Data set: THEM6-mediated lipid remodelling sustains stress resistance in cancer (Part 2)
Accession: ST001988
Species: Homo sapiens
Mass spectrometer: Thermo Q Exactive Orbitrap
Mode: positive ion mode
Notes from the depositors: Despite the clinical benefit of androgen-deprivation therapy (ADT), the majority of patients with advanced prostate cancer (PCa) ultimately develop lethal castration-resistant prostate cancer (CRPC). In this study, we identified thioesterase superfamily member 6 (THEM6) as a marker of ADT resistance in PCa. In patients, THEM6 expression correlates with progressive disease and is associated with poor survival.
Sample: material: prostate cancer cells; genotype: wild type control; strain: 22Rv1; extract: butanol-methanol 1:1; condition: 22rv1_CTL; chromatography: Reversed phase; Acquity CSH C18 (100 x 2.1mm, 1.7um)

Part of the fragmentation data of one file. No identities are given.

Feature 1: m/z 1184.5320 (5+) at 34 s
2494.565 999
2350.792 891
1612.795 798
720.818 731
694.016 701

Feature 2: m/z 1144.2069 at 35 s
418.970 892
405.078 999

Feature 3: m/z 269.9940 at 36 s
134.019 999

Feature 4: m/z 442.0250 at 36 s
374.037 999

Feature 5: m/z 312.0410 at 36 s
244.870 46
176.066 999
176.041 87
176.029 244
176.008 62
164.930 54

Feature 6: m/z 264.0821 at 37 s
264.082 999
246.071 213
228.037 25
216.061 75
206.055 39
190.009 23
168.964 18
164.930 23
146.982 11
134.019 258

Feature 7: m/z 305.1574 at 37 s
305.157 999
282.301 8
264.082 118
246.867 64
246.070 9
244.870 53
190.839 9
186.912 58
177.025 62
169.986 62
164.931 10
108.930 9
104.939 8
94.891 8
94.042 7

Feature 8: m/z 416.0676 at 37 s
411.888 49
375.201 50
355.946 83
302.830 45
280.092 999
280.056 461
221.019 263
104.107 172
96.922 75

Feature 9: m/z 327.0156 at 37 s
191.040 999
122.925 346
106.951 55

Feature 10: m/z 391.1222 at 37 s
344.826 99
322.887 106
304.834 108
280.092 258
254.899 999
186.912 211
149.023 56
104.107 55

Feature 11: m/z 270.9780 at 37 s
220.896 180
202.886 608
186.912 54
135.003 999

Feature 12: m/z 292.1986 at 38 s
175.119 606
118.086 999

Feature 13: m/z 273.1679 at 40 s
273.167 999
156.042 7

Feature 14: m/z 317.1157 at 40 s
270.872 159
228.038 166
202.885 359
196.878 807
180.904 999
168.964 99
61.027 58

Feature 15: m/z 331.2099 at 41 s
331.209 999
219.083 51
201.030 18
152.172 11
146.131 11
98.984 23
88.089 11

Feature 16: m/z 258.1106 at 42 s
258.110 437
184.073 40
104.107 999

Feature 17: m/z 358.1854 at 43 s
184.073 999
175.119 82

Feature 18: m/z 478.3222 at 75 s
478.322 999
319.355 6

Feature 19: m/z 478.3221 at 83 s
478.322 999

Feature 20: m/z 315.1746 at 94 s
117.070 999
91.054 128

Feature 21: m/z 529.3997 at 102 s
184.073 999

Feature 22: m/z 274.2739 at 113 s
274.274 999
232.526 11
183.491 11
124.958 10
91.374 21

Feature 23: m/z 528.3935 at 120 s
528.390 323
494.858 65
404.480 76
184.073 999
124.848 63
104.107 903

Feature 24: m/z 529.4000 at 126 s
529.398 424
337.169 43
184.073 999
104.107 882

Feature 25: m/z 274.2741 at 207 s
274.274 999
106.086 9

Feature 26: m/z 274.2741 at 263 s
274.274 999
246.976 12
53.051 8

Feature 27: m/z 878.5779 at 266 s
774.736 198
619.283 247
563.220 236
527.298 838
471.239 795
415.174 999
141.015 177
120.014 168
118.858 186
86.933 170
77.914 158
71.025 135

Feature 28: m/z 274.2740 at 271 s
274.274 999
53.981 7

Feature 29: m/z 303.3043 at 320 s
303.307 999
198.762 106
188.064 126
154.878 90
140.923 117
75.975 86
63.986 87

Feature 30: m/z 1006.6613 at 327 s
691.308 504
653.259 999
635.248 751
599.321 285
548.175 141
543.257 215
487.193 465
471.237 230
469.185 182
446.239 165
441.521 142
415.174 306
377.196 265
321.133 256
219.172 159
149.071 125

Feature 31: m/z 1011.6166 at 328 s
1011.617 999
618.302 31
340.744 27
200.829 24
95.860 27
71.919 19

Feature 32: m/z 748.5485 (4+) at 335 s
2454.776 366
1134.344 293
748.553 999
683.463 267
511.196 269
484.775 230
381.265 230
320.517 191

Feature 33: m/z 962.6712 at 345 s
372.482 867
354.880 999
201.529 845
135.354 831
130.282 741
122.588 736
107.454 728
78.699 707
72.469 676
67.753 634

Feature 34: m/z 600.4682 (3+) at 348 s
1624.796 89
1446.941 74
1159.686 72
982.024 61
974.796 72
935.447 65
635.114 61
600.474 220
415.252 349
406.516 57
404.847 999
386.839 316
297.121 58
284.887 58
249.057 49
238.054 49
179.893 44
177.112 127
133.086 200

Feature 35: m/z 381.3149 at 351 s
381.312 999
363.304 900
345.755 179
340.358 552
253.194 210
251.180 248
213.165 154
99.078 161
92.938 132

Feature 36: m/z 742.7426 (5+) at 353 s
1639.404 96
644.760 279
626.760 144
546.788 999
541.866 81
528.781 475
363.100 71

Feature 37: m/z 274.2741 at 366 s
274.274 999

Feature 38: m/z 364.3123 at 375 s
364.312 999
349.289 217
251.179 446
224.156 70
212.155 50
211.149 80
210.141 219
209.132 305
197.132 85
196.125 272
183.116 56
52.951 47

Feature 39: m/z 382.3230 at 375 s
364.312 209
349.289 52
284.889 793
266.878 643
262.906 155
251.180 92
244.896 81
209.133 54
164.930 999
142.948 120

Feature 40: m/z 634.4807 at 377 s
634.476 533
616.471 98
586.114 101
527.929 102
481.395 112
446.501 106
378.269 109
308.943 103
229.026 93
210.803 97
204.927 98
184.073 970
142.878 98
104.107 999

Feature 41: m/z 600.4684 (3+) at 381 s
1553.314 78
1396.085 75
1057.107 65
864.790 75
847.711 64
818.941 55
719.562 59
487.868 69
440.327 53
415.253 387
404.847 999
386.836 356
177.112 95
133.086 279

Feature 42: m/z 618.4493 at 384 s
550.146 52
332.998 43
329.352 45
311.258 999
308.199 166
205.832 48

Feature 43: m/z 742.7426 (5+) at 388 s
1961.201 83
1944.895 103
1038.988 76
644.769 109
626.759 60
546.787 999
528.778 374
526.703 63
510.768 64
298.611 47
295.197 47

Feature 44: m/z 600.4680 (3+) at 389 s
926.241 66
680.587 70
600.465 97
416.361 54
415.255 548
404.846 999
386.836 390
348.478 51
284.888 80
192.843 42
177.112 118
133.085 283

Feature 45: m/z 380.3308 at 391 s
380.331 999
195.123 21
111.672 12
94.558 17
91.374 31
75.624 13
70.798 11
53.396 11

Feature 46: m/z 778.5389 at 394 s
184.073 999

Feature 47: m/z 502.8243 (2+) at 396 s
404.849 666
386.837 999
368.826 236
306.869 114
286.005 40
284.888 552
266.878 110
164.930 220
88.112 167

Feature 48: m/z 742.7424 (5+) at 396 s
3520.933 171
1230.447 116
985.572 119
806.007 105
718.268 107
644.764 140
626.754 128
613.431 98
585.389 108
546.787 999
528.778 611
518.394 101
510.770 111
470.475 97
290.172 85

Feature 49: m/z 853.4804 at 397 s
853.482 771
747.072 105
592.759 97
507.752 108
286.990 999
147.860 98
122.094 94
109.928 89

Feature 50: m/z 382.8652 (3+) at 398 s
364.854 46
284.889 999
266.878 411
262.906 174
244.896 62
164.930 641
142.948 82

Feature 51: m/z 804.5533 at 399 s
184.073 999

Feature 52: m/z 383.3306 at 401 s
383.331 729
365.320 74
284.889 702
266.878 582
262.906 128
244.897 81
164.930 999
142.948 137

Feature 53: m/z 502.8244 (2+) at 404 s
586.774 52
404.847 810
386.837 999
368.825 215
306.870 80
284.889 622
266.877 146
164.930 219
88.112 178

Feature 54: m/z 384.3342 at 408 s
384.337 999
366.324 979
351.303 334
166.934 81
69.070 73

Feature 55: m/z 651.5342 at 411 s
651.530 999
597.786 192
491.308 166
448.679 210
373.209 171
131.085 174
95.086 220
81.070 158

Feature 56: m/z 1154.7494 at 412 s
939.360 213
859.521 181
803.464 212
747.407 730
745.276 767
691.344 647
635.283 699
619.284 231
581.232 179
579.220 999
563.226 236
254.139 177
221.116 512
219.175 264
201.035 184

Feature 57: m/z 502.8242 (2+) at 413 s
978.706 44
500.842 40
404.848 756
386.837 999
368.828 181
306.870 64
284.889 666
266.878 143
164.930 246
91.367 73
88.112 344

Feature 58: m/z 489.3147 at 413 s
489.315 999
448.259 22
380.712 22
281.893 20
259.231 22
245.734 19
60.048 14

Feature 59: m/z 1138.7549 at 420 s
1040.812 63
869.041 61
843.532 230
787.478 245
767.336 64
731.415 654
729.286 299
711.269 82
675.354 567
619.293 468
563.229 999
433.871 64
392.972 56
249.879 49
219.175 222
118.954 59
118.005 48

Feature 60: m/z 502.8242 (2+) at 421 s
404.847 988
386.837 999
368.826 296
306.869 185
284.889 629
266.877 192
164.930 268
88.112 308

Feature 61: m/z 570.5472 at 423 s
570.548 999
343.890 77
225.220 87
224.138 78
218.019 85
140.113 65
133.086 108
109.101 110
95.086 140
92.963 66
89.060 83
69.070 121
65.041 58
57.070 80
51.981 68

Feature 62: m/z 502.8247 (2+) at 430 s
404.847 915
386.837 999
368.825 257
306.872 189
284.889 629
266.878 203
164.929 275
91.367 136
88.112 257

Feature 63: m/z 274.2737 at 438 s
274.274 999
